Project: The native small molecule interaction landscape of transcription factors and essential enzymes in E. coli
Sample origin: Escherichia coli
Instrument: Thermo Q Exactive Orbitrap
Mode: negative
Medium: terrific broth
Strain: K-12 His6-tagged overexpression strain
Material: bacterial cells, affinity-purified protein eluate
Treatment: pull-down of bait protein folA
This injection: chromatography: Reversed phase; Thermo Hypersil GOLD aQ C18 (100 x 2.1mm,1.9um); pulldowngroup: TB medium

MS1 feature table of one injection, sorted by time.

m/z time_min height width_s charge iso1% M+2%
245.066 4.03 1.4e4 24 - - -
128.070 4.05 2.2e4 287 - - -
331.139 4.05 2.1e4 68 - - -
170.031 4.05 1.9e4 33 - - -
191.070 4.05 1.5e4 17 - - -
161.035 4.07 1.8e4 142 - - -
201.149 4.07 1.6e4 54 - - -
285.098 4.07 1.3e4 18 - - -
210.113 4.09 3.4e4 23 - - -
349.186 4.09 3.1e4 19 - - -
166.123 4.09 2.9e4 23 - - -
144.044 4.09 2.0e4 47 - - -
253.083 4.11 1.2e5 8 - - -
287.150 4.11 1.8e4 56 - - -
309.170 4.14 5.4e4 6 - - -
227.004 4.14 2.2e4 90 - - -
116.938 4.14 2.1e4 93 - - -
456.803 4.16 1.9e4 146 - - -
212.092 4.18 1.7e4 83 - - -
215.164 4.18 1.7e4 164 - - -
307.139 4.18 1.6e4 14 - - -
154.964 4.18 1.3e4 13 - - -
405.212 4.20 2.5e4 28 - - -
157.013 4.20 1.6e4 68 - - -
313.165 4.20 1.6e4 25 - - -
393.213 4.24 6.5e4 13 - - -
311.186 4.24 5.3e4 8 - - -
134.972 4.24 1.7e4 18 - - -
110.035 4.24 1.6e4 17 - - -
195.138 4.24 1.5e4 15 - - -
327.145 4.26 1.6e4 34 - - -
278.132 4.26 1.5e4 9 - - -
250.144 4.28 1.7e4 18 - - -
118.941 4.28 1.6e4 24 - - -
194.045 4.33 9.8e4 10 - - -
181.035 4.33 1.4e4 19 - - -
168.022 4.37 1.4e4 9 - - -
226.006 4.41 3.4e4 124 - - -
301.165 4.41 2.3e4 103 - - -
359.171 4.41 2.3e4 47 - - -
195.029 4.41 2.0e4 10 - - -
275.150 4.41 2.0e4 65 - - -
409.207 4.41 2.0e4 24 - - -
130.991 4.41 1.9e4 36 - - -
285.098 4.41 1.8e4 29 - - -
193.050 4.41 1.7e4 48 - - -
317.124 4.41 1.7e4 10 - - -
159.080 4.41 1.7e4 15 - - -
407.228 4.41 1.6e4 14 - - -
370.872 4.41 1.6e4 15 - - -
150.956 4.41 1.6e4 22 - - -
269.077 4.41 1.5e4 5 - - -
245.139 4.41 1.4e4 8 - - -
207.102 4.43 1.9e4 110 - - -
299.113 4.43 1.9e4 79 - - -
213.025 4.43 1.6e4 23 - - -
313.931 4.45 1.6e4 43 - - -
187.116 4.45 1.6e4 22 - - -
198.113 4.48 1.0e5 9 - - -
172.105 4.48 2.9e4 319 - - -
154.122 4.48 2.4e4 5 - - -
235.072 4.50 4.2e4 6 - - -
174.949 4.50 2.1e4 162 - - -
107.016 4.50 1.8e4 161 - - -
144.990 4.50 1.5e4 8 - - -
121.069 4.50 1.3e4 9 - - -
149.063 4.52 3.2e4 193 - - -
195.065 4.52 2.3e4 285 - - -
281.139 4.52 1.6e4 23 - - -
178.071 4.52 1.5e4 13 - - -
305.124 4.52 1.5e4 13 - - -
233.190 4.52 1.4e4 18 - - -
146.986 4.54 6.5e4 20 - - -
150.008 4.54 1.5e4 14 - - -
123.055 4.56 1.3e4 8 - - -
210.983 4.58 2.5e4 15 - - -
130.094 4.58 1.5e4 8 - - -
281.160 4.58 1.4e4 19 - - -
121.031 4.60 5.3e4 170 - - -
133.066 4.60 1.6e4 22 - - -
451.254 4.62 2.6e4 24 - - -
271.155 4.62 1.9e4 25 - - -
226.108 4.62 1.7e4 15 - - -
219.050 4.62 1.6e4 13 - - -
134.972 4.62 1.6e4 9 - - -
201.039 4.62 1.4e4 14 - - -
195.029 4.62 1.3e4 18 - - -
228.160 4.65 1.2e5 8 - - -
226.071 4.65 5.8e4 9 - - -
279.087 4.65 2.6e4 5 - - -
207.138 4.67 7.3e4 15 - - -
257.175 4.67 2.7e4 9 - - -
189.127 4.67 1.7e4 28 - - -
138.909 4.67 1.5e4 27 - - -
267.123 4.69 9.9e4 48 - - -
209.118 4.69 1.8e4 17 - - -
191.070 4.69 1.3e4 8 - - -
165.058 4.71 1.1e5 8 - - -
116.938 4.71 2.1e4 28 - - -
181.050 4.71 2.0e4 188 - - -
214.942 4.73 1.7e4 19 - - -
271.228 4.73 1.6e4 11 - - -
261.098 4.73 1.6e4 33 - - -
370.873 4.75 1.3e4 13 - - -
109.028 4.77 1.9e4 52 - - -
137.096 4.77 1.6e4 13 - - -
182.008 4.79 4.3e4 9 - - -
239.059 4.79 1.5e4 10 - - -
269.175 4.79 1.5e4 11 - - -
186.981 4.82 1.8e4 11 - - -
134.046 4.82 1.6e4 29 - - -
285.207 4.84 2.8e4 11 - - -
211.060 4.84 1.3e4 8 - - -
313.931 4.86 1.6e4 5 - - -
212.092 4.86 1.6e4 13 - - -
233.066 4.86 1.6e4 11 - - -
154.964 4.86 1.5e4 20 - - -
341.288 4.86 1.4e4 20 - - -
325.165 4.90 1.8e4 31 - - -
167.107 4.90 1.8e4 13 - - -
193.049 4.92 1.4e4 11 - - -
223.097 4.94 2.0e4 123 - - -
331.139 4.94 1.7e4 34 - - -
232.924 4.96 9.9e4 93 - - -
241.144 4.96 9.3e4 24 - - -
223.797 4.96 2.6e4 36 - - -
201.149 4.96 2.3e4 70 - - -
230.945 4.96 1.8e4 18 - - -
161.035 4.96 1.8e4 45 - - -
350.838 4.99 1.8e4 105 - - -
221.066 4.99 1.7e4 24 - - -
327.145 4.99 1.7e4 11 - - -
138.909 4.99 1.6e4 19 - - -
150.063 5.01 1.5e4 15 - - -
194.939 5.03 3.4e4 238 - - -
145.122 5.03 2.2e4 19 - - -
169.069 5.03 1.9e4 19 - - -
311.150 5.03 1.7e4 20 - - -
174.949 5.03 1.7e4 27 - - -
250.144 5.03 1.7e4 31 - - -
287.150 5.05 1.3e4 11 - - -
271.191 5.09 3.4e4 9 - - -
161.063 5.09 2.1e4 84 - - -
196.024 5.09 1.4e4 11 - - -
155.030 5.11 4.2e4 9 - - -
225.185 5.11 1.7e4 62 - - -
325.165 5.11 1.5e4 11 - - -
156.943 5.13 3.2e4 158 - - -
139.050 5.13 1.8e4 144 - - -
134.864 5.13 1.8e4 18 - - -
157.013 5.13 1.7e4 63 - - -
234.932 5.13 1.6e4 9 - - -
391.197 5.15 2.5e4 97 - - -
302.984 5.15 2.2e4 124 - - -
341.160 5.15 2.0e4 39 - - -
205.034 5.15 1.7e4 11 - - -
201.039 5.15 1.7e4 24 - - -
259.154 5.15 1.3e4 10 - - -
249.098 5.18 1.8e4 20 - - -
107.016 5.18 1.7e4 19 - - -
165.091 5.20 1.9e4 84 - - -
330.999 5.22 3.0e4 301 - - -
261.222 5.22 2.6e4 140 - - -
389.181 5.22 1.5e4 9 - - -
166.992 5.24 2.6e4 8 - - -
315.181 5.24 2.5e4 65 - - -
343.176 5.24 1.9e4 24 - - -
137.096 5.24 1.6e4 15 - - -
195.050 5.26 2.8e4 120 - - -
261.098 5.26 1.9e4 28 - - -
176.935 5.28 3.8e4 29 - - -
294.830 5.28 3.2e4 9 - - -
118.997 5.28 2.9e4 121 - - -
313.931 5.28 2.6e4 44 - - -
290.893 5.28 2.6e4 23 - - -
193.034 5.28 2.6e4 86 - - -
196.894 5.28 2.5e4 9 - - -
219.050 5.28 1.8e4 36 - - -
317.123 5.28 1.7e4 14 - - -
204.087 5.28 1.6e4 11 - - -
256.846 5.30 5.3e4 16 - - -
214.858 5.30 4.0e4 26 - - -
146.045 5.30 2.5e4 315 - - -
285.098 5.30 1.9e4 23 - - -
195.138 5.30 1.8e4 48 - - -
233.066 5.30 1.7e4 11 - - -
242.103 5.30 1.6e4 16 - - -
135.047 5.32 2.5e4 126 - - -
278.828 5.32 2.1e4 21 - - -
188.100 5.32 2.0e4 69 - - -
204.945 5.34 5.0e4 6 - - -
206.943 5.34 3.1e4 5 - - -
218.851 5.34 2.1e4 23 - - -
271.227 5.34 1.7e4 25 - - -
149.096 5.34 1.5e4 35 - - -
281.139 5.34 1.5e4 8 - - -
270.215 5.34 1.4e4 24 - - -
240.087 5.37 5.1e4 19 - - -
178.843 5.37 3.4e4 38 - - -
171.977 5.37 3.1e4 210 - - -
237.134 5.37 1.7e4 23 - - -
186.084 5.37 1.6e4 15 - - -
300.810 5.39 2.2e4 25 - - -
228.160 5.39 1.9e4 16 - - -
157.068 5.39 1.8e4 13 - - -
337.796 5.39 1.8e4 10 - - -
212.092 5.39 1.5e4 11 - - -
302.984 5.41 1.4e4 8 - - -
305.124 5.43 1.6e4 14 - - -
144.102 5.45 2.6e4 15 - - -
107.016 5.45 2.0e4 30 - - -
269.077 5.45 1.7e4 18 - - -
173.956 5.47 9.3e4 184 - - -
274.880 5.47 7.1e4 42 - - -
146.992 5.47 4.2e4 113 - - -
132.866 5.47 3.7e4 52 - - -
138.909 5.47 3.0e4 51 - - -
176.894 5.47 3.0e4 108 - - -
158.992 5.47 2.3e4 43 - - -
338.795 5.47 2.3e4 23 - - -
340.794 5.47 2.2e4 21 - - -
359.171 5.47 2.0e4 25 - - -
293.175 5.47 1.9e4 63 - - -
343.139 5.47 1.9e4 46 - - -
210.040 5.47 1.8e4 20 - - -
257.066 5.47 1.8e4 11 - - -
303.144 5.47 1.7e4 14 - - -
134.067 5.49 3.1e4 16 - - -
131.053 5.49 2.1e4 285 - - -
285.207 5.49 2.1e4 5 - - -
145.068 5.49 1.9e4 54 - - -
159.083 5.49 1.5e4 6 - - -
167.107 5.49 1.5e4 16 - - -
262.818 5.49 1.4e4 11 - - -
247.170 5.51 1.4e4 21 - - -
311.186 5.53 1.3e5 8 - - -
215.164 5.53 5.9e4 8 - - -
262.852 5.53 1.9e4 24 - - -
327.145 5.53 1.6e4 14 - - -
179.074 5.55 1.1e5 8 - - -
227.004 5.55 1.6e4 11 - - -
107.049 5.58 1.7e4 33 - - -
297.170 5.58 1.6e4 9 - - -
277.144 5.60 8.6e4 6 - - -
244.874 5.60 5.6e4 51 - - -
195.138 5.60 1.7e4 13 - - -
271.082 5.62 1.9e4 10 - - -
194.987 5.62 1.7e4 10 - - -
169.069 5.64 2.4e4 6 - - -
201.039 5.64 2.2e4 16 - - -
123.080 5.64 2.1e4 234 - - -
196.024 5.64 2.0e4 6 - - -
154.964 5.64 1.7e4 13 - - -
150.008 5.66 2.9e4 103 - - -
144.990 5.68 1.6e4 16 - - -
327.254 5.70 3.0e4 9 - - -
299.186 5.70 2.7e4 65 - - -
140.977 5.70 2.5e4 33 - - -
299.113 5.70 2.0e4 63 - - -
237.134 5.70 1.8e4 6 - - -
284.867 5.72 4.5e4 44 - - -
275.150 5.72 1.7e4 33 - - -
244.985 5.74 1.2e5 13 - - -
294.903 5.74 3.5e4 30 - - -
302.984 5.74 2.4e4 35 - - -
296.919 5.74 2.2e4 16 - - -
221.117 5.74 2.0e4 57 - - -
324.860 5.74 1.7e4 21 - - -
341.197 5.74 1.7e4 16 - - -
237.113 5.74 1.6e4 8 - - -
180.988 5.76 8.4e4 14 - - -
190.954 5.76 3.1e4 38 - - -
228.931 5.79 1.4e5 34 - - -
166.956 5.79 2.6e4 34 - - -
188.938 5.81 6.4e4 35 - - -
269.175 5.81 2.2e4 66 - - -
456.803 5.81 2.0e4 24 - - -
167.107 5.81 1.8e4 29 - - -
122.966 5.83 7.1e4 40 - - -
163.078 5.83 2.6e4 68 - - -
162.959 5.85 1.7e5 38 - - -
160.083 5.85 7.6e4 15 - - -
334.896 5.85 7.4e4 29 - - -
400.867 5.85 5.2e4 23 - - -
161.063 5.85 4.7e4 24 - - -
184.967 5.85 4.6e4 35 - - -
440.860 5.85 2.8e4 20 - - -
390.831 5.85 2.8e4 32 - - -
350.838 5.85 2.0e4 33 - - -
240.087 5.85 1.8e4 18 - - -
165.091 5.85 1.8e4 38 - - -
506.831 5.85 1.7e4 9 - - -
132.922 5.85 1.6e4 8 - - -
224.915 5.85 1.6e4 11 - - -
256.926 5.89 2.2e4 28 - - -
144.974 5.89 1.9e4 28 - - -
271.155 5.91 1.8e4 11 - - -
209.117 5.91 1.7e4 56 - - -
145.065 5.93 2.0e4 8 - - -
210.040 5.93 1.8e4 19 - - -
147.080 5.95 4.0e4 18 - - -
180.998 5.95 1.9e4 8 - - -
237.113 5.98 3.9e4 10 - - -
311.222 5.98 2.1e4 5 - - -
175.086 6.00 3.4e4 13 - - -
161.035 6.00 1.8e4 52 - - -
227.985 6.00 1.7e4 10 - - -
271.191 6.02 4.8e4 11 - - -
109.028 6.02 2.0e4 38 - - -
223.097 6.02 1.8e4 13 - - -
117.044 6.02 1.7e4 13 - - -
257.239 6.06 2.0e4 14 - - -
221.066 6.06 1.8e4 10 - - -
219.050 6.08 1.9e4 10 - - -
224.027 6.08 1.7e4 13 - - -
207.102 6.08 1.7e4 14 - - -
433.243 6.10 1.9e4 16 - - -
133.013 6.12 1.8e5 241 - - -
135.029 6.12 7.0e4 139 - - -
166.992 6.12 6.1e4 10 - - -
208.934 6.12 4.7e4 50 - - -
163.024 6.12 4.1e4 197 - - -
307.139 6.12 2.0e4 13 - - -
107.049 6.12 2.0e4 26 - - -
195.029 6.12 2.0e4 11 - - -
181.013 6.12 1.8e4 29 - - -
181.035 6.14 3.3e4 23 - - -
270.207 6.17 6.4e4 5 - - -
166.983 6.17 3.6e4 188 - - -
242.066 6.17 3.4e4 136 - - -
207.050 6.17 2.7e4 246 - - -
176.935 6.17 2.6e4 11 - - -
313.931 6.17 2.6e4 24 - - -
153.966 6.17 2.3e4 196 - - -
403.197 6.17 2.1e4 8 - - -
269.077 6.17 2.0e4 26 - - -
194.987 6.17 1.9e4 22 - - -
287.150 6.17 1.8e4 14 - - -
177.076 6.19 1.5e5 287 - - -
230.985 6.19 1.4e5 8 - - -
191.019 6.19 7.1e4 70 - - -
174.954 6.19 6.2e4 212 - - -
186.040 6.19 2.7e4 149 - - -
201.149 6.19 1.9e4 5 - - -
327.181 6.21 6.9e4 9 - - -
350.860 6.23 8.2e4 39 1 28 -
235.953 6.23 6.4e4 35 - - -
256.846 6.23 5.8e4 51 - - -
155.946 6.23 5.0e4 203 - - -
175.024 6.23 3.4e4 140 - - -
297.170 6.23 3.3e4 35 - - -
290.893 6.23 3.2e4 21 - - -
295.830 6.23 3.0e4 11 - - -
196.894 6.23 2.8e4 13 - - -
398.761 6.23 2.3e4 6 - - -
127.002 6.23 2.2e4 224 - - -
271.155 6.23 2.2e4 17 - - -
343.175 6.23 2.0e4 16 - - -
313.238 6.23 2.0e4 7 - - -
187.115 6.23 1.9e4 10 - - -
154.013 6.23 1.9e4 10 - - -
226.108 6.23 1.9e4 21 - - -
193.089 6.25 1.1e5 5 - - -
162.048 6.25 2.6e4 236 - - -
400.762 6.25 2.4e4 29 - - -
177.055 6.25 2.0e4 271 - - -
130.086 6.27 6.3e4 414 - - -
116.070 6.27 3.9e4 352 - - -
187.133 6.27 3.6e4 197 - - -
150.055 6.29 2.5e4 250 - - -
181.049 6.29 2.3e4 78 - - -
242.103 6.29 1.9e4 40 - - -
226.006 6.29 1.9e4 9 - - -
387.202 6.29 1.8e4 37 - - -
273.883 6.31 1.3e5 51 - - -
241.976 6.31 7.2e4 67 - - -
338.795 6.31 4.4e4 38 - - -
172.974 6.31 2.5e4 197 - - -
197.902 6.31 2.4e4 6 - - -
253.082 6.31 2.2e4 14 - - -
210.113 6.31 1.9e4 23 - - -
139.050 6.31 1.9e4 20 - - -
340.795 6.33 6.2e4 47 - - -
337.796 6.33 4.1e4 38 - - -
131.016 6.33 2.9e4 303 - - -
236.979 6.35 1.3e5 7 - - -
270.888 6.35 4.1e4 52 - - -
334.797 6.35 3.8e4 38 - - -
165.058 6.35 2.5e4 10 - - -
311.186 6.35 2.3e4 25 - - -
150.956 6.35 2.3e4 84 - - -
211.060 6.35 2.1e4 28 - - -
255.196 6.37 6.7e4 68 - - -
294.982 6.37 5.0e4 17 - - -
286.002 6.37 4.6e4 74 - - -
307.154 6.37 2.8e4 7 - - -
234.157 6.37 2.4e4 242 - - -
357.228 6.37 2.3e4 12 - - -
212.092 6.37 2.0e4 14 - - -
195.029 6.37 1.9e4 6 - - -
